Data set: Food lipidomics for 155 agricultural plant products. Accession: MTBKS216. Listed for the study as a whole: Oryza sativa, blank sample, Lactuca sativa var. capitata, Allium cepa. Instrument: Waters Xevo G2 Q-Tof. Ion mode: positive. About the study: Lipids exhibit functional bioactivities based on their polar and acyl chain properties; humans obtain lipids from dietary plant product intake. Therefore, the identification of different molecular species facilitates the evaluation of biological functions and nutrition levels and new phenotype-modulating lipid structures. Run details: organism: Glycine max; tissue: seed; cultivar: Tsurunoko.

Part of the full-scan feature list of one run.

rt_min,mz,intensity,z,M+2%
2.99,109.1012,6.0e2,-,-
2.99,130.1602,5.7e2,-,-
2.99,181.0868,5.4e2,-,-
3.00,213.1129,1.1e3,-,-
3.00,193.1530,9.6e2,-,-
3.00,244.1547,8.3e2,-,-
3.00,155.1051,1.1e3,-,-
3.00,690.4897,7.1e2,-,-
3.00,155.0719,6.9e2,-,-
3.00,283.1555,6.7e2,-,-
3.00,241.1512,6.5e2,-,-
3.00,185.0835,5.8e2,-,-
3.01,225.1107,9.4e2,-,-
3.01,818.5222,8.6e2,-,-
3.01,898.7593,5.8e2,-,-
3.02,209.1159,1.2e3,-,-
3.02,153.0909,7.9e2,-,-
3.02,229.1461,7.8e2,-,-
3.02,211.0958,7.4e2,-,-
3.02,684.5412,2.2e3,1,-
3.02,407.3156,1.7e3,-,-
3.02,213.1518,1.1e3,-,-
3.02,689.5026,8.8e2,-,-
3.02,115.0770,8.6e2,-,-
3.02,221.1181,6.0e2,-,-
3.02,239.1641,5.9e2,-,-
3.02,253.1480,1.1e3,-,-
3.02,243.1252,7.5e2,-,-
3.02,276.1429,6.6e2,-,-
3.03,798.5652,2.2e3,-,-
3.03,288.1830,1.0e3,-,-
3.03,866.5396,6.9e2,-,-
3.03,188.9573,1.6e3,-,-
3.03,255.1250,7.3e2,-,-
3.03,304.1754,5.5e2,-,-
3.04,183.1022,1.8e3,-,-
3.04,129.1039,1.2e3,-,-
3.04,171.1493,1.2e3,-,-
3.04,849.5059,1.0e3,-,-
3.04,808.5445,8.5e2,-,-
3.04,901.8043,7.4e2,-,-
3.04,137.0943,7.1e2,-,-
3.04,376.3403,6.4e2,-,-
3.04,690.5115,5.7e2,-,-
3.04,773.5310,5.6e2,-,-
3.05,849.5193,1.2e3,1,38
3.05,167.1084,1.2e3,-,-
3.05,169.1225,6.7e2,-,-
3.05,381.2984,2.3e3,1,-
3.05,107.0739,6.8e2,-,-
3.05,338.3419,6.6e2,-,-
3.05,217.1107,5.7e2,-,-
3.05,139.1120,5.7e2,-,-
3.05,193.1489,5.6e2,-,-
3.05,185.0796,5.5e2,-,-
3.05,223.1340,5.4e2,-,-
3.06,359.3131,1.9e3,-,-
3.06,288.1789,1.0e3,-,-
3.06,267.1450,9.6e2,-,-
3.06,754.4885,8.1e2,-,-
3.06,752.4815,7.8e2,-,-
3.06,662.5015,6.7e2,-,-
3.06,167.1055,6.4e2,-,-
3.06,197.1540,6.2e2,-,-
3.06,203.1325,5.9e2,-,-
3.06,251.1830,1.1e3,-,-
3.06,209.1185,8.7e2,-,-
3.06,272.1515,7.5e2,-,-
3.06,875.4937,7.0e2,-,-
3.06,199.0976,6.7e2,-,-
3.06,269.1740,6.5e2,-,-
3.06,875.5336,6.4e2,-,-
3.06,251.1280,6.4e2,-,-
3.06,193.1211,6.3e2,-,-
3.06,280.1700,5.9e2,-,-
3.06,903.8096,5.7e2,-,-
3.07,241.1391,1.0e3,-,-
3.07,237.1512,7.4e2,-,-
3.07,898.7760,7.4e2,-,-
3.07,872.7632,6.0e2,-,-
3.07,193.1460,5.4e2,-,-
3.07,285.1727,9.7e2,-,-
3.07,185.0834,9.3e2,-,-
3.07,902.8226,7.4e2,-,-
3.07,151.0969,7.2e2,-,-
3.07,896.7640,7.2e2,1,-
3.08,255.1597,1.4e3,-,-
3.08,599.3667,1.1e3,-,-
3.08,111.0803,8.7e2,-,-
3.08,900.7952,6.6e2,-,-
3.08,833.4948,6.3e2,-,-
3.08,419.3229,6.0e2,-,-
3.08,251.1637,5.5e2,-,-
3.08,188.9599,2.0e3,-,-
3.08,251.1859,9.7e2,-,-
3.08,201.1129,9.3e2,-,-
3.08,167.1088,8.4e2,-,-
3.08,215.1268,6.7e2,-,-
3.08,123.9310,6.4e2,-,-
3.09,179.1041,7.1e2,-,-
3.10,1143.7843,8.1e2,-,-
3.10,179.1078,5.8e2,-,-
3.10,218.1357,5.4e2,-,-
3.11,183.0987,1.5e3,-,-
3.11,171.1031,1.2e3,-,-
3.13,187.0988,8.2e2,-,-
3.13,227.2048,8.1e2,-,-
3.13,211.0959,6.8e2,-,-
3.13,709.4623,5.6e2,-,-
3.15,288.1825,7.7e2,-,-
3.15,423.3303,5.8e2,-,-
3.16,780.5480,1.5e3,-,-
3.16,773.5534,9.1e2,-,-
3.16,524.3943,7.1e2,-,-
3.16,726.4798,6.3e2,-,-
3.16,781.5622,6.3e2,-,-
3.16,293.1751,5.8e2,-,-
3.18,155.1082,1.5e3,-,-
3.18,185.1125,1.2e3,-,-
3.18,244.1540,7.9e2,-,-
3.18,139.1176,5.9e2,-,-
3.20,261.1505,2.0e3,-,-
3.20,820.5284,1.3e3,-,-
3.20,251.1877,1.2e3,-,-
3.20,450.3275,1.0e3,-,-
3.20,213.1489,7.9e2,-,-
3.20,253.1461,5.6e2,-,-
3.22,436.3421,2.0e3,-,-
3.22,261.1466,1.9e3,-,-
3.22,262.1555,1.8e3,-,-
3.22,803.5378,1.6e3,-,-
3.22,478.3502,1.5e3,1,-
3.22,450.3511,1.3e3,-,-
3.22,665.5119,9.0e2,-,-
3.22,898.7608,6.3e2,-,-
3.22,271.1908,5.4e2,-,-
3.24,738.5041,1.1e3,-,-
3.24,209.0835,9.9e2,-,-
3.24,246.1718,7.6e2,-,-
3.24,669.4676,7.5e2,-,-
3.24,257.1396,7.1e2,-,-
3.24,237.1721,5.6e2,-,-
3.25,384.3515,6.3e2,-,-
3.27,253.1400,5.5e2,-,-
3.28,395.3722,1.6e3,-,-
3.28,388.3435,1.4e3,1,-
3.28,613.3888,1.2e3,-,-
3.28,422.3287,1.0e3,-,-
3.28,450.3438,8.0e2,-,-
3.28,259.1898,7.0e2,-,-
3.28,223.1350,5.7e2,-,-
3.28,209.1188,6.7e2,-,-
3.28,101.0603,6.0e2,-,-
3.30,664.5113,1.9e3,-,-
3.30,167.1076,8.0e2,-,-
3.30,213.1454,7.8e2,-,-
3.30,318.1916,6.4e2,-,-
3.30,253.1776,6.2e2,-,-
3.31,139.0475,1.2e3,-,-
3.31,267.1582,9.1e2,-,-
3.31,146.9800,6.0e2,-,-
3.32,239.1284,5.6e2,-,-
3.33,727.4919,1.4e3,-,-
3.33,213.1126,7.4e2,-,-
3.33,141.0920,6.0e2,-,-
3.35,601.3886,2.0e3,-,-
3.35,288.1811,7.8e2,-,-
3.35,898.7810,5.7e2,-,-
3.37,170.1299,1.7e3,-,-
3.37,828.5305,1.7e3,-,-
3.37,205.0864,1.3e3,-,-
3.37,405.3005,8.1e2,-,-
3.40,237.1578,1.0e3,-,-
3.40,103.1125,8.4e2,-,-
3.40,715.5208,8.1e2,-,-
3.43,667.5219,1.0e3,-,-
3.43,239.1334,5.7e2,-,-
3.46,640.5226,6.1e2,-,-
3.49,157.0857,9.4e2,-,-
3.49,213.1179,8.7e2,-,-
3.49,260.1506,8.2e2,-,-
3.49,139.0512,7.1e2,-,-
3.49,690.5094,6.5e2,-,-
3.49,173.0838,5.8e2,-,-
3.53,201.1143,8.6e2,-,-
3.53,876.7925,8.4e2,1,-
3.53,702.5102,7.4e2,-,-
3.53,293.1767,7.3e2,-,-
3.53,703.4933,6.4e2,-,-
3.53,269.2500,6.2e2,-,-
3.53,157.0966,5.6e2,-,-
3.56,642.5345,1.3e3,-,-
3.56,123.0816,1.2e3,-,-
3.56,239.1311,7.4e2,-,-
3.58,229.1464,8.9e2,-,-
3.58,450.3531,8.4e2,-,-
3.60,714.5022,2.2e3,1,-
3.60,668.5440,1.6e3,-,-
3.60,371.3192,1.2e3,-,-
3.60,902.8148,1.1e3,-,-
3.60,155.1077,7.0e2,-,-
3.60,253.1445,5.8e2,-,-
3.60,241.1418,5.8e2,-,-
3.60,117.0923,5.4e2,-,-
3.63,416.3706,1.9e3,1,-
3.63,241.1450,6.8e2,-,-
3.63,272.1471,6.1e2,-,-
3.66,228.1978,1.5e3,-,-
3.66,783.5775,6.3e2,-,-
3.66,228.1324,5.9e2,-,-
3.70,433.3275,2.1e3,1,-
3.70,898.7770,1.2e3,1,-
3.70,190.9594,1.1e3,-,-
3.70,393.2859,9.1e2,-,-
3.70,574.4725,5.6e2,-,-
3.73,902.8015,1.8e3,1,-
3.73,415.3570,1.6e3,-,-
3.73,900.7926,1.2e3,1,-
3.73,956.7102,1.1e3,-,-
3.73,874.7907,8.8e2,1,-
3.73,129.1003,6.6e2,-,-
3.73,217.1046,6.1e2,-,-
3.77,768.5389,1.6e3,-,-
3.77,913.5728,1.0e3,-,-
3.77,251.1692,6.9e2,-,-
3.80,803.5321,1.8e3,-,-
3.80,799.5492,1.7e3,-,-
3.80,807.5612,1.2e3,-,-
3.83,781.6988,1.6e3,-,-
3.87,785.5251,1.3e3,-,-
3.87,617.5104,5.4e2,-,-
3.90,691.5593,1.0e3,-,-
3.90,129.1051,5.7e2,-,-
3.93,601.5156,2.2e3,-,-
3.93,806.5806,7.3e2,-,-
3.93,718.5445,7.3e2,-,-
3.93,271.1928,5.7e2,-,-
3.97,960.7411,1.6e3,-,-
3.97,814.5925,1.5e3,-,-
3.97,959.7515,1.1e3,-,-
3.97,591.4863,1.0e3,-,-
4.01,791.5442,2.3e3,-,-
4.01,820.5247,1.9e3,-,-
4.04,856.5706,1.6e3,-,-
4.10,625.5201,2.2e3,-,-
4.14,624.5182,2.3e3,-,-
4.14,962.7598,2.0e3,-,-
4.17,713.4946,1.5e3,-,-
4.17,961.7349,1.0e3,-,-
4.24,769.5506,1.4e3,-,-
4.27,123.0835,8.2e2,-,-
4.27,785.9082,6.9e2,-,-
4.34,789.5869,1.3e3,-,-
4.34,939.7075,8.8e2,-,-
4.40,169.0882,1.2e3,-,-
4.40,129.0989,9.8e2,-,-
4.40,983.7739,5.6e2,-,-
4.44,775.5849,1.9e3,-,-
4.44,653.5590,1.4e3,-,-
4.44,794.5599,1.2e3,-,-
4.44,141.0927,8.7e2,-,-
4.44,170.1354,8.3e2,-,-
4.44,193.1415,6.2e2,-,-
4.44,245.1399,5.6e2,-,-
4.47,651.4392,1.9e3,-,-
4.47,748.5869,1.7e3,-,-
4.47,170.1303,1.4e3,-,-
4.47,712.4860,1.4e3,-,-
4.47,1008.7377,1.2e3,-,-
4.47,241.1386,6.0e2,-,-
4.50,818.6361,2.1e3,-,-
4.50,170.1264,1.2e3,-,-
4.50,959.7394,8.9e2,-,-
4.50,399.3421,6.6e2,-,-
4.50,165.0926,6.0e2,-,-
4.54,262.1643,6.5e2,-,-
4.54,227.2025,6.2e2,-,-
4.56,211.1340,1.0e3,-,-
4.56,253.1399,8.9e2,-,-
4.56,195.1223,7.2e2,-,-
4.59,962.6556,2.1e3,-,-
4.59,963.6733,2.0e3,-,-
4.62,255.1556,6.7e2,-,-
4.62,318.1914,6.7e2,-,-
4.66,788.5150,1.6e3,-,-
4.66,606.5110,1.4e3,-,-
4.66,251.1846,1.0e3,-,-
4.66,919.7474,7.1e2,-,-
4.66,694.5549,5.5e2,-,-
4.68,171.1518,1.1e3,-,-
4.68,288.1761,5.6e2,-,-
4.71,781.5494,1.4e3,-,-
4.71,956.7139,1.1e3,-,-
4.71,815.6180,9.3e2,-,-
4.71,269.2459,6.3e2,-,-
4.71,688.4815,6.3e2,-,-
4.75,916.7304,9.7e2,-,-
4.75,983.7636,6.7e2,1,-
4.75,771.5622,6.4e2,-,-
4.77,169.0852,1.4e3,-,-
4.77,654.5632,1.3e3,-,-
4.77,939.6867,1.2e3,-,-
4.77,229.1408,9.4e2,-,-
4.77,274.1630,8.2e2,-,-
4.77,720.5633,6.9e2,-,-
4.77,872.6856,6.9e2,-,-
4.77,197.1188,6.2e2,-,-
4.77,992.7350,5.4e2,-,-
4.81,702.5517,1.8e3,-,-
4.81,188.9583,1.6e3,-,-
4.81,938.7103,1.3e3,-,-
4.81,213.1135,8.8e2,-,-
4.81,213.1497,8.2e2,-,-
4.81,229.1454,6.6e2,-,-
4.81,713.4961,6.4e2,-,-
4.85,800.6140,2.1e3,1,-
4.85,960.7593,1.8e3,1,-
4.85,149.0287,8.2e2,-,-
4.85,215.1269,6.5e2,-,-
4.85,274.1667,6.1e2,-,-
4.85,898.7782,5.6e2,-,-
4.87,960.7436,2.2e3,1,-
4.87,965.7036,1.0e3,-,-
4.87,719.4674,9.3e2,-,-
4.87,171.0996,9.0e2,-,-
4.87,964.6707,8.8e2,-,-
4.87,155.1075,7.7e2,-,-
4.87,260.1517,6.9e2,-,-
4.87,949.7370,6.3e2,-,-
4.87,688.4939,6.0e2,-,-
4.88,183.1005,1.1e3,-,-
4.88,719.4574,1.1e3,-,-
4.88,690.4856,1.0e3,-,-
4.88,253.1404,8.8e2,-,-
4.88,804.6656,8.4e2,-,-
4.88,103.1135,7.4e2,-,-
4.88,225.1125,6.8e2,-,-
4.88,816.5695,6.0e2,-,-
4.88,195.1008,5.6e2,-,-
4.89,149.0237,2.0e3,-,-
4.89,932.6996,1.0e3,-,-
4.89,193.1447,9.3e2,-,-
4.89,288.1833,7.3e2,-,-
4.89,965.6918,6.8e2,-,-
4.89,151.0966,6.8e2,-,-
4.89,972.7670,5.5e2,-,-
4.91,211.1307,1.5e3,-,-
4.91,842.6054,7.3e2,-,-
4.91,246.1701,5.5e2,-,-
4.93,958.7258,2.2e3,-,-
4.93,251.1838,1.5e3,-,-
4.93,1014.7434,1.1e3,-,-
4.93,101.0577,9.1e2,-,-
4.93,157.0850,7.8e2,-,-
4.94,650.5508,1.4e3,-,-
4.94,119.0892,1.0e3,-,-
4.94,985.7677,8.9e2,-,-
4.94,244.1564,6.8e2,-,-
4.94,243.1214,6.2e2,-,-
4.94,696.5712,5.6e2,-,-
4.97,183.1045,1.2e3,-,-
5.00,147.9312,2.3e3,-,-
5.00,750.6167,2.1e3,-,-
5.00,956.7156,1.7e3,-,-
5.00,986.7548,1.1e3,-,-
5.00,842.5892,9.1e2,-,-
5.03,725.4107,2.0e3,-,-
5.03,723.4075,1.8e3,-,-
5.03,951.7162,7.1e2,-,-
5.03,761.5777,7.0e2,-,-
5.07,123.0785,1.0e3,-,-
5.07,678.5505,7.9e2,-,-
5.07,906.7116,6.6e2,-,-
5.07,717.5265,5.7e2,-,-
5.07,896.7659,5.6e2,-,-
5.11,691.4936,9.7e2,-,-
5.11,227.1988,8.8e2,-,-
5.14,190.9574,1.2e3,-,-
5.14,420.3176,1.1e3,-,-
5.14,399.3482,8.9e2,-,-
5.14,237.1580,8.3e2,-,-
5.14,167.1077,6.8e2,-,-
5.14,195.1223,6.3e2,-,-
5.16,963.7495,1.1e3,-,-
5.16,151.0955,1.1e3,-,-
5.16,951.7427,1.0e3,-,-
5.16,371.3118,8.4e2,-,-
5.16,935.7497,6.9e2,-,-
5.16,127.0765,6.7e2,-,-
5.16,429.3704,5.7e2,-,-
5.20,916.7230,1.2e3,-,-
5.20,129.1014,1.2e3,-,-
5.20,103.1119,8.2e2,-,-
5.20,201.1119,7.7e2,-,-
5.20,205.0851,7.3e2,-,-
5.20,774.5916,5.9e2,-,-
5.20,139.0477,5.8e2,-,-
5.22,830.6680,1.2e3,-,-
5.22,966.6889,9.3e2,-,-
5.22,267.1532,6.9e2,-,-
